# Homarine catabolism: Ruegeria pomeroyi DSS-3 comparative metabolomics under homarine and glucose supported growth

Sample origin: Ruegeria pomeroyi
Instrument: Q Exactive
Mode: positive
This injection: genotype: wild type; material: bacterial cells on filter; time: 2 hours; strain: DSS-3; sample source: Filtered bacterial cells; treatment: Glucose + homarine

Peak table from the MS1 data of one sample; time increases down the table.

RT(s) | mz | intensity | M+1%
1453 | 256.1657 | 1.8e4 | -
1453 | 148.9434 | 1.7e4 | -
1453 | 123.1170 | 1.8e4 | -
1454 | 130.0612 | 8.7e4 | -
1454 | 169.1223 | 2.4e4 | -
1454 | 158.0812 | 2.3e4 | -
1454 | 234.1336 | 2.3e4 | -
1454 | 112.1124 | 2.2e4 | -
1454 | 132.9661 | 2.1e4 | -
1454 | 122.5473 | 2.0e4 | -
1454 | 144.0430 | 2.0e4 | -
1454 | 219.9708 | 2.0e4 | -
1454 | 190.0499 | 1.9e4 | -
1454 | 204.1236 | 1.9e4 | -
1455 | 101.0602 | 2.2e4 | -
1455 | 396.9131 | 1.8e4 | -
1456 | 304.2480 | 3.1e4 | -
1456 | 141.0474 | 2.4e4 | -
1456 | 184.0375 | 2.3e4 | -
1456 | 196.9671 | 2.3e4 | -
1456 | 277.0979 | 2.2e4 | -
1456 | 144.1019 | 1.8e4 | -
1456 | 218.9486 | 1.6e4 | -
1457 | 94.0456 | 8.4e4 | -
1457 | 138.1025 | 5.6e4 | -
1457 | 144.0655 | 2.2e4 | -
1457 | 215.0274 | 2.1e4 | -
1457 | 97.0080 | 1.8e4 | -
1457 | 125.0599 | 1.8e4 | -
1458 | 111.0808 | 3.0e4 | -
1458 | 142.0863 | 1.9e4 | -
1458 | 112.0396 | 1.6e4 | -
1459 | 127.0867 | 1.5e5 | -
1459 | 143.0484 | 7.1e4 | -
1459 | 86.0733 | 2.5e4 | -
1459 | 186.9607 | 1.9e4 | -
1459 | 199.0058 | 1.9e4 | -
1459 | 123.9388 | 1.7e4 | -
1460 | 97.0652 | 2.3e4 | -
1460 | 237.9931 | 2.1e4 | -
1460 | 135.0665 | 1.6e4 | -
1461 | 100.0761 | 1.5e5 | -
1461 | 99.5315 | 3.0e4 | -
1461 | 183.1015 | 2.8e4 | -
1461 | 125.1075 | 2.4e4 | -
1461 | 157.1084 | 2.2e4 | -
1461 | 171.0764 | 1.9e4 | -
1462 | 144.1132 | 7.8e4 | -
1462 | 108.0447 | 2.3e4 | -
1462 | 96.0241 | 2.0e4 | -
1462 | 148.0870 | 1.9e4 | -
1463 | 178.1086 | 3.3e4 | -
1463 | 251.9782 | 3.3e4 | -
1463 | 134.0713 | 2.4e4 | -
1463 | 102.0683 | 2.0e4 | -
1463 | 172.1161 | 1.9e4 | -
1463 | 222.1125 | 1.7e4 | -
1463 | 123.0918 | 1.7e4 | -
1463 | 182.0924 | 1.6e4 | -
1463 | 181.1221 | 1.6e4 | -
1464 | 184.0568 | 2.5e4 | -
1464 | 61.0292 | 2.3e4 | -
1464 | 392.2872 | 2.3e4 | -
1464 | 157.0608 | 2.1e4 | -
1465 | 76.0763 | 8.5e4 | -
1465 | 102.0747 | 7.6e4 | -
1465 | 143.1009 | 2.4e4 | -
1465 | 86.0734 | 2.4e4 | -
1465 | 277.9237 | 2.4e4 | -
1465 | 197.1035 | 2.4e4 | -
1465 | 171.1381 | 2.0e4 | -
1465 | 149.0557 | 1.9e4 | -
1465 | 91.0421 | 1.9e4 | -
1466 | 136.9498 | 8.2e4 | -
1466 | 146.0812 | 2.8e4 | -
1466 | 162.0874 | 2.6e4 | -
1466 | 96.0812 | 2.5e4 | -
1466 | 296.9258 | 2.2e4 | -
1466 | 300.9655 | 2.1e4 | -
1466 | 155.0564 | 1.9e4 | -
1466 | 115.0699 | 1.7e4 | -
1466 | 71.0498 | 1.6e4 | -
1467 | 127.0754 | 2.5e4 | -
1467 | 120.0558 | 2.0e4 | -
1468 | 216.0950 | 6.3e4 | -
1468 | 143.9968 | 3.6e4 | -
1468 | 137.0710 | 3.0e4 | -
1468 | 123.1170 | 2.8e4 | -
1468 | 104.9082 | 2.2e4 | -
1468 | 352.9211 | 2.2e4 | -
1469 | 60.0581 | 1.1e5 | -
1469 | 155.0815 | 3.3e4 | -
1469 | 143.1067 | 3.0e4 | -
1469 | 141.0910 | 2.9e4 | -
1469 | 171.1016 | 2.7e4 | -
1469 | 142.0545 | 2.1e4 | -
1469 | 103.0506 | 1.0e5 | -
1469 | 171.1240 | 3.0e4 | -
1469 | 244.1907 | 2.5e4 | -
1469 | 303.9025 | 1.8e4 | -
1470 | 125.0380 | 1.3e5 | -
1470 | 61.0422 | 1.2e5 | -
1470 | 132.1020 | 2.9e4 | -
1470 | 123.0806 | 2.4e4 | -
1470 | 70.0407 | 2.1e4 | -
1470 | 234.1335 | 2.0e4 | -
1470 | 370.9821 | 1.8e4 | -
1471 | 240.1425 | 2.5e4 | -
1471 | 139.0502 | 2.2e4 | -
1471 | 126.0551 | 2.1e4 | -
1471 | 247.9832 | 1.6e4 | -
1471 | 145.9345 | 1.6e4 | -
1472 | 62.0494 | 8.2e4 | -
1472 | 281.9209 | 2.7e4 | -
1472 | 169.0720 | 2.4e4 | -
1472 | 123.0073 | 2.1e4 | -
1472 | 151.0714 | 1.9e4 | -
1472 | 149.0598 | 1.9e4 | -
1472 | 178.1226 | 1.6e4 | -
1473 | 122.0450 | 2.9e4 | -
1473 | 142.0864 | 2.6e4 | -
1473 | 155.9943 | 2.4e4 | -
1473 | 123.9827 | 1.9e4 | -
1474 | 175.1190 | 2.6e4 | -
1474 | 161.0922 | 2.2e4 | -
1474 | 87.0640 | 1.9e4 | -
1474 | 102.0683 | 1.6e4 | -
1475 | 225.2073 | 2.2e4 | -
1475 | 121.0762 | 2.1e4 | -
1475 | 113.0792 | 2.0e4 | -
1476 | 172.9584 | 3.1e4 | -
1476 | 252.1441 | 2.5e4 | -
1476 | 200.0340 | 2.5e4 | -
1476 | 251.9783 | 2.3e4 | -
1476 | 97.0080 | 2.3e4 | -
1476 | 240.9982 | 2.3e4 | -
1476 | 187.9781 | 2.1e4 | -
1476 | 215.9738 | 1.6e4 | -
1477 | 344.9552 | 2.8e4 | -
1477 | 226.7334 | 2.5e4 | -
1477 | 188.1280 | 2.3e4 | -
1477 | 219.9709 | 2.2e4 | -
1477 | 129.0912 | 1.6e4 | -
1478 | 60.0581 | 1.1e5 | -
1478 | 165.0709 | 4.0e4 | -
1478 | 171.0877 | 2.7e4 | -
1478 | 220.9252 | 2.4e4 | -
1478 | 132.9660 | 2.4e4 | -
1479 | 127.0750 | 2.4e4 | -
1479 | 61.0292 | 2.2e4 | -
1480 | 77.0394 | 3.6e4 | -
1480 | 403.9375 | 1.9e4 | -
1481 | 105.0744 | 3.4e4 | -
1481 | 164.0819 | 2.7e4 | -
1481 | 96.0241 | 2.5e4 | -
1481 | 315.9705 | 2.2e4 | -
1481 | 144.1018 | 2.0e4 | -
1481 | 123.0919 | 1.8e4 | -
1482 | 281.9209 | 2.7e4 | -
1482 | 131.0453 | 2.6e4 | -
1482 | 109.0652 | 2.6e4 | -
1482 | 172.0968 | 2.5e4 | -
1482 | 91.0422 | 2.2e4 | -
1482 | 97.0651 | 2.1e4 | -
1482 | 128.1071 | 2.0e4 | -
1483 | 61.0514 | 3.2e4 | -
1483 | 151.1118 | 2.3e4 | -
1483 | 199.9494 | 2.1e4 | -
1483 | 183.1017 | 2.0e4 | -
1484 | 126.0768 | 2.5e4 | -
1484 | 150.0267 | 2.4e4 | -
1484 | 92.0711 | 2.3e4 | -
1484 | 148.9434 | 2.2e4 | -
1484 | 157.0609 | 1.9e4 | -
1485 | 98.0605 | 8.2e4 | -
1485 | 311.9449 | 2.9e4 | -
1485 | 195.0878 | 2.4e4 | -
1485 | 185.1034 | 2.6e4 | -
1487 | 173.0809 | 2.2e4 | -
1487 | 419.9150 | 1.8e4 | -
1487 | 283.9541 | 1.6e4 | -
1487 | 127.0503 | 4.8e4 | -
1487 | 129.1217 | 3.9e4 | -
1487 | 162.0874 | 2.6e4 | -
1487 | 195.1238 | 2.5e4 | -
1487 | 115.0698 | 2.2e4 | -
1487 | 93.0703 | 1.7e4 | -
1488 | 144.1131 | 1.1e5 | -
1488 | 200.0880 | 4.5e4 | -
1488 | 122.0450 | 3.0e4 | -
1488 | 143.0928 | 2.8e4 | -
1488 | 176.1031 | 2.5e4 | -
1489 | 101.0255 | 3.4e4 | -
1489 | 165.0771 | 3.2e4 | -
1489 | 98.0798 | 2.7e4 | -
1489 | 97.0514 | 2.6e4 | -
1489 | 161.9988 | 2.3e4 | -
1489 | 155.0564 | 1.8e4 | -
1489 | 437.9256 | 1.7e4 | -
1490 | 77.0393 | 4.1e4 | -
1490 | 215.9734 | 2.5e4 | -
1490 | 215.0274 | 1.9e4 | -
1490 | 182.0926 | 1.8e4 | -
1491 | 82.5377 | 2.9e4 | -
1491 | 196.0169 | 2.1e4 | -
1491 | 155.0703 | 2.1e4 | -
1491 | 74.0374 | 1.9e4 | -
1492 | 452.8804 | 2.2e4 | -
1492 | 60.0816 | 2.2e4 | -
1492 | 62.0435 | 2.0e4 | -
1493 | 113.0792 | 2.8e4 | -
1493 | 240.9982 | 2.4e4 | -
